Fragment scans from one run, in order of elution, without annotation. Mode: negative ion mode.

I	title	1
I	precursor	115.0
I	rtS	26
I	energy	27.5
#1 59.0 | 1
#2 70.9 | 1
#3 97.0 | 1
#4 115.0 | 100

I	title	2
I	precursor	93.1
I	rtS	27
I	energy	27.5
#1 92.9 | 100

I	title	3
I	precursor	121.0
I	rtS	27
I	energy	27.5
#1 76.9 | 2
#2 121.0 | 100

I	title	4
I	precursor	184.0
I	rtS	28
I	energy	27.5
#1 57.1 | 8
#2 68.9 | 11
#3 83.0 | 7
#4 89.1 | 50
#5 97.0 | 5
#6 98.2 | 4
#7 100.9 | 7
#8 112.7 | 4
#9 123.4 | 4
#10 125.2 | 3
#11 136.0 | 2
#12 137.0 | 14
#13 137.9 | 3
#14 138.9 | 100
#15 140.0 | 55
#16 141.0 | 5
#17 154.9 | 21
#18 156.0 | 4
#19 165.0 | 97
#20 166.1 | 6
#21 169.1 | 9
#22 184.2 | 4

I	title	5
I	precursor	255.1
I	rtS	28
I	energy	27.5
#1 109.1 | 2
#2 141.1 | 5
#3 185.1 | 7
#4 208.1 | 2
#5 210.3 | 6
#6 211.1 | 21
#7 227.1 | 5
#8 236.8 | 100
#9 238.0 | 8
#10 239.2 | 3
#11 245.7 | 11
#12 255.2 | 9

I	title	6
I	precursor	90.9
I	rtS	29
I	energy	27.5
#1 59.0 | 5
#2 70.9 | 6
#3 89.0 | 3
#4 90.9 | 100

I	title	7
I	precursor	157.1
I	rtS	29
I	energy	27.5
#1 98.9 | 1
#2 101.0 | 1
#3 111.0 | 2
#4 112.1 | 2
#5 112.9 | 6
#6 127.1 | 1
#7 128.0 | 1
#8 128.9 | 2
#9 139.0 | 7
#10 157.0 | 100

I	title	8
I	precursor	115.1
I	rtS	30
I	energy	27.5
#1 71.0 | 1
#2 97.0 | 1
#3 114.9 | 100

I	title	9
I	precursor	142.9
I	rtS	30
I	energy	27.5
#1 97.9 | 1
#2 99.0 | 4
#3 99.9 | 1
#4 115.1 | 1
#5 125.0 | 6
#6 143.1 | 100

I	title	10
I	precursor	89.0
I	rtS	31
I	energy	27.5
#1 87.9 | 2
#2 88.9 | 100

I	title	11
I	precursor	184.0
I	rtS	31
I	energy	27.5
#1 59.8 | 5
#2 71.1 | 6
#3 73.1 | 8
#4 89.0 | 82
#5 92.1 | 5
#6 96.0 | 10
#7 97.0 | 4
#8 101.0 | 5
#9 109.1 | 24
#10 111.2 | 4
#11 112.9 | 12
#12 124.1 | 4
#13 125.0 | 6
#14 127.1 | 3
#15 137.2 | 7
#16 139.0 | 100
#17 140.0 | 22
#18 140.8 | 10
#19 142.8 | 8
#20 147.2 | 5
#21 153.1 | 8
#22 154.1 | 2
#23 155.0 | 9
#24 165.0 | 77
#25 165.9 | 24
#26 167.8 | 3

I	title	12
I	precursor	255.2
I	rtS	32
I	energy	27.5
#1 83.0 | 3
#2 96.9 | 3
#3 110.9 | 2
#4 137.0 | 8
#5 182.2 | 3
#6 184.2 | 2
#7 210.2 | 6
#8 211.1 | 17
#9 213.1 | 3
#10 218.4 | 5
#11 227.1 | 7
#12 233.1 | 9
#13 236.9 | 100
#14 238.0 | 8
#15 255.2 | 30

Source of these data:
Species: Rattus norvegicus
Acquired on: Thermo Q Exactive Orbitrap
Material: brain tissue
Method: negative mode, reversed phase C18-PFP
Sample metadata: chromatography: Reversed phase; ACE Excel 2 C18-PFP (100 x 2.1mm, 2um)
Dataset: Cocaine administration and withdrawal
